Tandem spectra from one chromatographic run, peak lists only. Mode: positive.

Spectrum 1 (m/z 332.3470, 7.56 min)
mz:91.0545 ab:39
mz:92.0586 ab:5
mz:191.8379 ab:6
mz:234.8692 ab:5
mz:240.2682 ab:100
mz:241.2708 ab:14
mz:252.8841 ab:19

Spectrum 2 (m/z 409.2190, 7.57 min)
mz:189.0910 ab:100
mz:190.0948 ab:12
mz:207.1020 ab:56
mz:208.1068 ab:5
mz:215.1073 ab:8
mz:233.1196 ab:7
mz:337.1436 ab:14
mz:338.1437 ab:5
mz:391.1895 ab:20
mz:392.3046 ab:5

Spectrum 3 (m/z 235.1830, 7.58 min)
mz:57.0705 ab:4
mz:123.0455 ab:4
mz:138.0666 ab:7
mz:154.9046 ab:5
mz:177.9205 ab:6
mz:179.1075 ab:100
mz:180.1100 ab:10
mz:193.9293 ab:4
mz:195.0883 ab:10
mz:195.9296 ab:12

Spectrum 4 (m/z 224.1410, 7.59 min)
mz:79.0538 ab:7
mz:93.0708 ab:37
mz:100.1106 ab:4
mz:101.9491 ab:12
mz:114.9586 ab:3
mz:119.0492 ab:4
mz:121.0656 ab:24
mz:165.0550 ab:100
mz:166.0595 ab:10
mz:182.9562 ab:4

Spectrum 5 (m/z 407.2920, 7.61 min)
mz:175.1124 ab:44
mz:189.0917 ab:58
mz:203.0693 ab:100
mz:205.0866 ab:24
mz:245.0797 ab:36
mz:333.1869 ab:31
mz:351.1226 ab:45
mz:361.1797 ab:76
mz:362.1837 ab:19
mz:389.1775 ab:43

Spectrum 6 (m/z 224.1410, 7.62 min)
mz:58.0658 ab:4
mz:77.0379 ab:4
mz:79.0548 ab:6
mz:93.0709 ab:32
mz:94.0743 ab:4
mz:100.1124 ab:4
mz:101.9498 ab:16
mz:121.0658 ab:22
mz:165.0556 ab:100
mz:166.0596 ab:9

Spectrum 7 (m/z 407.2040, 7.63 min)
mz:175.1114 ab:18
mz:189.0915 ab:100
mz:190.0943 ab:12
mz:203.0688 ab:21
mz:205.0863 ab:11
mz:351.1214 ab:11
mz:361.1776 ab:19
mz:389.1732 ab:14
mz:391.1904 ab:17
mz:393.1718 ab:27

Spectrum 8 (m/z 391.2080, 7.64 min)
mz:147.0822 ab:2
mz:189.0915 ab:100
mz:190.0950 ab:14
mz:191.1001 ab:2
mz:215.1070 ab:9
mz:241.1223 ab:2

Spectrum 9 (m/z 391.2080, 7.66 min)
mz:147.0803 ab:2
mz:149.0243 ab:4
mz:189.0914 ab:100
mz:190.0941 ab:16
mz:215.1075 ab:12

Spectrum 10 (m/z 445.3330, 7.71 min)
mz:186.1502 ab:100
mz:189.0887 ab:24
mz:211.0468 ab:25
mz:283.2583 ab:31
mz:287.0538 ab:95
mz:323.2178 ab:24
mz:325.1123 ab:33
mz:333.1757 ab:27
mz:413.1936 ab:23
mz:431.2826 ab:25

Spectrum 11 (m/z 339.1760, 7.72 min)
mz:137.0605 ab:88
mz:138.0639 ab:9
mz:147.0806 ab:3
mz:163.0757 ab:27
mz:164.0794 ab:4
mz:189.0916 ab:100
mz:190.0951 ab:14
mz:215.1068 ab:6
mz:301.2343 ab:4
mz:323.1285 ab:5

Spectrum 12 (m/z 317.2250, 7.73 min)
mz:87.0408 ab:21
mz:136.9313 ab:81
mz:205.1214 ab:35
mz:216.8985 ab:20
mz:219.1780 ab:37
mz:234.9103 ab:65
mz:236.8577 ab:24
mz:273.2205 ab:31
mz:278.2697 ab:60
mz:305.0776 ab:100

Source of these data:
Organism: Camellia sinensis
Study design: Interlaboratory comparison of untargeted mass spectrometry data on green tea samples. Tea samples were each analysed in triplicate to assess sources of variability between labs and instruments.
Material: green tea
Project: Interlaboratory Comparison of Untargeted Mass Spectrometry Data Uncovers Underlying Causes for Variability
